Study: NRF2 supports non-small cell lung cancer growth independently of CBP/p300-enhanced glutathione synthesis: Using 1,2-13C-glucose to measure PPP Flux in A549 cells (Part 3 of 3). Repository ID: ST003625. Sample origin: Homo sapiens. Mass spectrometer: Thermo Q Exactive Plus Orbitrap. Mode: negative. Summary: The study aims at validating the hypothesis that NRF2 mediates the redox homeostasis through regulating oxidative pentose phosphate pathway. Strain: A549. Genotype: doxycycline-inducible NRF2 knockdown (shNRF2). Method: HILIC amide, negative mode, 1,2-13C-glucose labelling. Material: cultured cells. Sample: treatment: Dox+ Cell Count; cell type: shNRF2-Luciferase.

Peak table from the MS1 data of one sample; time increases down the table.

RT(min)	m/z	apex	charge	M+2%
3.67	730.705	3.5e5	-	-
3.67	389.058	3.3e5	-	-
3.67	378.885	7.8e5	1	26
3.67	576.798	7.1e5	-	-
3.67	462.847	5.2e5	-	-
3.68	307.112	1.0e6	1	-
3.68	492.836	8.7e5	1	46
3.68	408.875	1.4e6	1	29
3.68	294.924	8.8e5	-	-
3.69	60.016	1.2e6	-	-
3.69	115.030	1.8e6	-	-
3.70	392.901	4.9e5	-	-
3.70	73.019	1.1e6	-	-
3.70	210.962	5.3e5	-	-
3.70	506.852	3.9e5	-	-
3.70	217.119	3.0e5	-	-
3.70	324.914	2.3e6	1	17
3.70	160.061	2.1e6	1	11
3.70	71.013	1.6e6	-	-
3.70	113.023	8.9e5	-	-
3.70	422.891	8.7e5	1	29
3.70	133.041	3.1e5	-	-
3.71	134.046	4.9e6	-	-
3.71	308.940	8.2e5	1	-
3.71	268.104	5.4e5	-	-
3.71	406.917	5.0e5	-	-
3.71	187.001	3.0e5	-	-
3.71	226.111	9.1e5	1	-
3.71	171.965	3.3e5	-	-
3.71	102.018	3.0e5	-	-
3.72	114.935	3.0e6	1	49
3.72	75.007	1.4e6	-	-
3.72	88.003	1.3e6	-	-
3.72	116.927	1.1e6	-	-
3.72	271.095	5.3e5	1	-
3.72	273.101	3.2e5	-	-
3.72	131.034	3.4e5	-	-
3.73	121.041	6.9e5	-	-
3.73	217.083	3.0e5	-	-
3.73	116.034	1.8e6	1	12
3.73	230.007	1.5e6	1	11
3.73	244.023	1.1e6	1	11
3.73	98.024	1.0e6	-	-
3.73	103.030	8.3e5	-	-
3.73	214.033	7.4e5	-	-
3.73	371.149	7.0e5	1	-
3.73	228.049	6.8e5	1	16
3.73	328.116	6.5e5	1	21
3.73	331.055	5.9e5	-	-
3.73	104.034	4.6e5	-	-
3.73	326.110	4.3e5	-	-
3.73	195.087	3.6e5	-	-
3.74	330.114	2.5e6	1	7
3.74	61.017	1.9e6	-	-
3.74	328.107	1.1e6	1	-
3.74	74.023	9.7e5	-	-
3.74	333.053	5.9e5	1	57
3.75	181.071	9.0e5	1	-
3.75	232.005	2.4e6	1	8
3.75	61.017	2.1e6	-	-
3.76	116.071	1.8e6	-	-
3.76	216.031	1.1e6	1	-
3.76	222.980	4.2e5	-	-
3.77	246.021	2.0e6	1	-
3.77	230.047	1.1e6	1	6
3.77	61.017	2.7e6	-	-
3.78	116.071	2.2e6	-	-
3.78	135.050	5.3e5	-	-
3.79	114.935	2.0e6	-	-
3.79	185.118	3.1e5	-	-
3.79	184.097	4.8e5	1	-
3.79	171.102	3.5e5	-	-
3.79	147.946	3.0e5	-	-
3.80	228.064	3.7e5	-	-
3.80	156.927	4.8e5	-	-
3.80	142.919	2.9e5	-	-
3.81	226.012	1.3e6	1	7
3.81	211.996	9.9e5	1	-
3.81	210.038	6.9e5	-	-
3.81	196.022	4.7e5	-	-
3.81	134.046	4.5e6	-	-
3.81	322.955	1.2e6	-	-
3.81	224.978	8.3e5	-	-
3.81	143.070	3.7e5	-	-
3.81	156.995	3.7e5	-	-
3.82	436.906	1.1e6	1	27
3.82	420.933	7.2e5	1	28
3.82	156.983	5.5e5	-	-
3.82	534.883	3.4e5	-	-
3.82	143.029	3.0e5	-	-
3.82	254.968	1.9e6	-	-
3.82	450.922	1.0e6	1	28
3.82	238.994	1.0e6	1	-
3.82	434.948	6.1e5	1	23
3.82	158.994	6.0e5	-	-
3.82	157.052	5.1e5	-	-
3.82	132.945	3.4e5	-	-
3.83	61.017	3.6e6	1	-
3.83	352.945	3.1e6	1	21
3.83	338.929	2.7e6	1	21
3.83	336.971	1.4e6	-	-
3.83	240.952	1.3e6	-	-
3.83	156.997	6.0e5	-	-
3.83	156.985	4.0e5	-	-
3.83	265.075	3.6e5	-	-
3.83	548.899	3.6e5	-	-
3.83	142.980	3.4e5	-	-
3.83	241.217	3.3e5	-	-
3.83	159.991	3.3e5	-	-
3.83	267.082	1.0e6	-	-
3.84	165.067	7.5e5	-	-
3.84	243.099	4.6e5	-	-
3.84	229.084	1.9e6	-	-
3.84	298.151	1.6e6	-	-
3.84	227.077	6.4e5	-	-
3.84	312.121	4.6e5	-	-
3.84	146.081	2.7e6	-	-
3.84	332.130	1.9e6	-	-
3.84	191.994	1.4e6	-	-
3.84	273.110	1.3e6	-	-
3.84	330.123	6.9e5	-	-
3.84	330.168	6.9e5	-	-
3.84	275.117	6.3e5	-	-
3.84	155.073	3.6e5	-	-
3.84	311.014	3.4e5	-	-
3.85	132.029	5.2e5	-	-
3.85	153.066	4.5e5	-	-
3.85	370.939	3.9e5	-	-
3.85	123.007	3.8e5	-	-
3.85	306.087	4.0e6	-	-
3.85	196.036	8.3e5	-	-
3.85	219.055	5.4e5	-	-
3.85	227.165	3.2e5	-	-
3.86	499.052	1.9e6	-	-
3.86	81.952	1.5e6	-	-
3.86	433.975	7.7e5	-	-
3.86	129.055	5.8e5	-	-
3.86	273.000	5.4e5	-	-
3.86	94.980	4.5e5	-	-
3.86	347.043	4.5e5	-	-
3.86	662.022	3.6e5	-	-
3.86	125.956	3.0e5	-	-
3.86	125.003	3.8e6	-	-
3.86	195.033	2.9e6	-	-
3.86	537.007	2.8e6	1	29
3.86	574.963	2.3e6	-	-
3.86	106.980	1.1e6	-	-
3.86	384.955	1.1e6	-	-
3.86	304.071	8.2e5	-	-
3.86	576.960	6.9e5	-	-
3.86	290.971	5.2e5	-	-
3.86	157.086	4.2e5	-	-
3.86	198.043	3.8e5	-	-
3.86	558.990	3.5e5	-	-
3.86	614.916	3.3e5	-	-
3.86	80.964	3.0e5	-	-
3.87	449.949	3.3e6	1	25
3.87	168.989	3.0e6	-	-
3.87	212.979	1.2e6	-	-
3.87	111.019	1.0e6	-	-
3.87	612.919	1.0e6	-	-
3.87	533.910	3.9e5	-	-
3.87	368.981	3.8e5	-	-
3.87	325.311	3.5e5	-	-
3.87	213.185	3.2e5	-	-
3.87	307.090	3.1e5	-	-
3.87	484.930	2.9e5	-	-
3.87	311.115	2.7e6	-	-
3.87	367.174	1.6e6	-	-
3.87	364.153	1.2e6	-	-
3.87	217.039	8.4e5	-	-
3.87	547.926	8.1e5	-	-
3.87	95.980	8.1e5	-	-
3.87	219.036	4.9e5	-	-
3.87	161.045	3.8e5	-	-
3.87	117.068	3.2e5	-	-
3.88	119.034	3.0e6	1	15
3.88	343.037	2.5e6	-	-
3.88	206.010	2.4e6	-	-
3.88	227.068	2.3e6	-	-
3.88	179.055	2.2e6	-	-
3.88	296.135	1.1e6	-	-
3.88	121.041	1.0e6	-	-
3.88	302.173	9.8e5	-	-
3.88	330.114	9.5e5	-	-
3.88	319.961	9.4e5	-	-
3.88	482.932	9.4e5	-	-
3.88	271.095	8.2e5	-	-
3.88	468.916	8.1e5	-	-
3.88	281.040	5.6e5	-	-
3.88	72.016	4.4e5	-	-
3.88	213.149	3.6e5	-	-
3.88	197.939	3.3e5	-	-
3.88	389.907	3.1e5	-	-
3.88	566.894	3.1e5	-	-
3.88	151.051	2.9e5	-	-
3.88	163.051	3.8e6	-	-
3.88	71.013	2.3e6	-	-
3.88	73.019	2.2e6	1	-
3.88	101.023	2.1e6	1	-
3.88	145.041	2.1e6	-	-
3.88	103.030	1.5e6	-	-
3.88	185.093	1.4e6	-	-
3.88	92.042	1.3e6	-	-
3.88	61.025	1.2e6	-	-
3.88	93.048	1.1e6	-	-
3.88	232.105	1.1e6	-	-
3.88	241.084	1.1e6	-	-
3.88	133.041	1.0e6	-	-
3.88	91.036	9.9e5	-	-
3.88	167.082	9.3e5	-	-
3.88	246.121	7.4e5	-	-
3.88	86.032	5.8e5	-	-
3.88	97.019	5.7e5	-	-
3.88	87.035	5.3e5	-	-
3.88	74.031	4.9e5	-	-
3.88	168.089	4.7e5	-	-
3.88	114.027	4.3e5	-	-
3.88	303.988	4.1e5	-	-
3.88	123.059	3.7e5	-	-
3.88	127.030	3.5e5	-	-
3.88	283.077	3.5e5	-	-
3.88	150.048	3.1e5	-	-
3.89	200.032	2.6e6	-	-
3.89	117.048	1.7e6	-	-
3.89	198.074	1.6e6	-	-
3.89	417.939	1.6e6	-	-
3.89	403.923	1.2e6	-	-
3.89	73.025	8.8e5	-	-
3.89	184.058	6.5e5	-	-
3.89	72.019	6.5e5	-	-
3.89	166.076	6.2e5	-	-
3.89	501.900	5.5e5	-	-
3.89	105.048	5.2e5	-	-
3.89	419.936	3.8e5	-	-
3.89	401.965	2.9e5	-	-
3.89	278.044	3.4e6	-	-
3.89	264.028	1.5e6	-	-
3.89	218.022	1.2e6	-	-
3.89	515.915	6.5e5	-	-
3.89	113.023	4.8e5	-	-
3.89	269.249	3.9e5	-	-
3.89	148.065	3.0e5	-	-
3.90	156.982	9.2e5	-	-
3.90	395.987	3.0e5	-	-
3.90	315.999	3.6e5	-	-
3.90	376.021	5.2e5	-	-
3.90	312.026	3.5e5	-	-
3.90	279.048	3.4e5	-	-
3.91	410.003	6.1e5	-	-
3.91	413.977	3.3e5	-	-
3.91	115.058	2.2e6	-	-
3.91	156.982	1.4e6	-	-
3.91	157.052	1.4e6	-	-
3.91	156.978	3.5e5	-	-
3.92	196.058	7.9e5	-	-
3.92	295.994	3.3e5	-	-
3.92	198.017	3.6e6	1	9
3.92	91.030	3.0e6	-	-
3.92	393.971	9.0e5	1	20
3.92	116.062	6.0e5	-	-
3.93	226.936	9.9e5	-	-
3.93	491.949	6.4e5	-	-
3.93	589.926	3.9e5	-	-
3.93	407.987	1.9e6	1	21
3.93	505.964	1.2e6	1	39
3.93	187.001	4.3e5	-	-
3.93	118.930	3.7e5	-	-
3.94	156.927	2.0e6	-	-
3.94	157.056	9.2e5	-	-
3.94	310.010	8.0e5	-	-
3.94	408.875	4.5e5	-	-
3.94	296.126	3.5e5	-	-
3.94	701.919	3.0e5	-	-
3.94	324.914	3.5e6	1	24
3.94	422.891	3.0e6	-	-
3.94	453.924	8.1e5	-	-
3.94	522.866	6.1e5	-	-
3.94	603.942	5.9e5	-	-
3.94	310.898	4.7e5	-	-
3.94	228.064	3.8e5	-	-
3.95	340.927	3.6e6	-	-
3.95	91.030	3.3e6	1	-
3.95	632.861	2.5e6	-	-
3.95	119.034	1.7e6	-	-
3.95	139.975	1.0e6	-	-
3.95	746.852	5.7e5	-	-
3.95	437.038	4.7e5	-	-
3.95	241.955	4.3e5	-	-
3.95	143.978	2.8e6	-	-
3.95	157.053	2.0e6	-	-
3.95	536.882	1.8e6	-	-
3.95	648.875	1.5e6	-	-
3.95	744.854	1.0e6	-	-
3.95	355.946	8.4e5	-	-
3.95	60.990	4.3e5	-	-
3.95	506.852	3.7e5	-	-
3.95	716.822	3.3e5	-	-
3.95	538.880	3.0e5	-	-
3.96	158.994	2.5e6	-	-
3.96	549.903	1.2e6	-	-
3.96	618.845	7.7e5	-	-
3.96	551.901	4.3e5	-	-
3.96	344.098	4.2e5	-	-
3.96	61.019	3.7e5	-	-
3.96	256.966	2.6e6	1	-
3.96	117.048	1.0e6	1	-
3.96	159.991	1.1e6	-	-
3.96	61.025	8.1e5	-	-
3.97	440.903	4.0e5	-	-
3.97	520.868	1.5e6	-	-
3.97	132.945	1.4e6	-	-
3.97	144.978	7.5e5	-	-
3.97	93.048	5.3e5	-	-
3.97	104.042	4.4e5	-	-
3.97	134.942	4.1e5	-	-
3.97	95.980	4.0e5	-	-
3.97	650.873	3.5e5	-	-
3.97	328.901	3.4e5	-	-
3.97	342.925	3.4e5	-	-
3.97	649.878	3.2e5	-	-
3.97	341.931	3.1e5	-	-
3.97	97.976	3.0e5	-	-
3.98	534.884	4.7e6	1	-
3.98	646.877	3.3e6	1	-
3.98	550.897	2.8e6	-	-
3.98	339.933	1.4e6	-	-
3.98	242.950	9.8e5	-	-
3.98	454.918	8.5e5	-	-
3.98	424.889	8.1e5	-	-
3.98	730.838	7.1e5	-	-
3.98	633.864	4.8e5	-	-
3.98	60.990	4.0e5	-	-
3.98	616.887	3.7e5	-	-
3.98	732.836	3.7e5	-	-
3.98	634.859	1.0e6	-	-
3.98	143.029	6.4e5	-	-
3.98	356.941	6.4e5	-	-
3.99	423.894	3.5e5	-	-
4.00	552.896	5.0e5	-	-
4.00	60.990	4.0e5	-	-
4.01	91.030	1.7e6	-	-
4.01	156.984	1.8e6	-	-
4.01	156.928	1.3e6	-	-
4.01	142.980	4.9e5	-	-
4.01	142.921	3.8e5	-	-
4.01	422.931	3.5e5	-	-
4.01	532.925	1.3e6	1	28
4.02	518.909	6.9e5	-	-
4.02	630.903	6.2e5	1	41
4.03	434.948	2.8e6	-	-
4.03	91.030	1.8e6	-	-
4.03	406.917	4.7e5	-	-
4.04	516.951	3.0e5	-	-
4.05	336.971	3.9e6	1	15
4.05	238.994	2.6e6	-	-
4.05	420.933	1.5e6	1	-
4.05	436.946	7.2e5	-	-
4.05	322.955	1.6e6	1	19
4.06	435.952	4.5e5	-	-
4.06	520.908	3.0e5	-	-
4.06	182.056	2.9e5	-	-
4.06	114.935	1.0e6	-	-
4.06	224.978	8.5e5	1	9
4.06	418.974	5.8e5	-	-
4.06	310.956	3.2e5	-	-
4.06	227.201	3.1e5	-	-
4.06	141.010	3.0e5	-	-
4.07	308.940	3.1e5	-	-
4.07	119.016	1.2e6	-	-
4.07	267.091	3.2e5	-	-
4.08	181.028	9.7e5	1	-
4.08	263.097	6.0e5	-	-
4.08	404.959	3.7e5	-	-
4.08	196.058	3.4e5	-	-
4.08	198.074	3.2e5	-	-
4.08	112.984	1.7e6	-	-
4.08	180.033	6.7e5	-	-
4.08	233.007	6.4e5	-	-
4.08	265.075	3.4e5	-	-
4.08	197.093	2.9e5	-	-
4.09	136.032	2.4e6	-	-
4.09	65.013	1.9e6	-	-
4.09	221.030	6.0e5	-	-
4.09	140.961	3.4e5	-	-
4.09	119.016	1.5e6	-	-
4.09	181.071	7.9e5	-	-
4.10	183.078	2.3e6	1	-
4.10	125.017	6.7e5	-	-
4.10	196.036	3.4e5	-	-
4.11	89.023	4.4e6	-	-
4.11	91.030	2.6e6	-	-
4.11	195.033	1.2e6	-	-
4.11	170.042	4.6e5	-	-
4.11	168.989	3.9e6	1	-
4.11	155.001	1.6e6	-	-
4.11	212.979	1.3e6	-	-
4.11	255.233	1.2e6	-	-
4.11	138.039	8.9e5	-	-
4.11	184.058	6.1e5	-	-
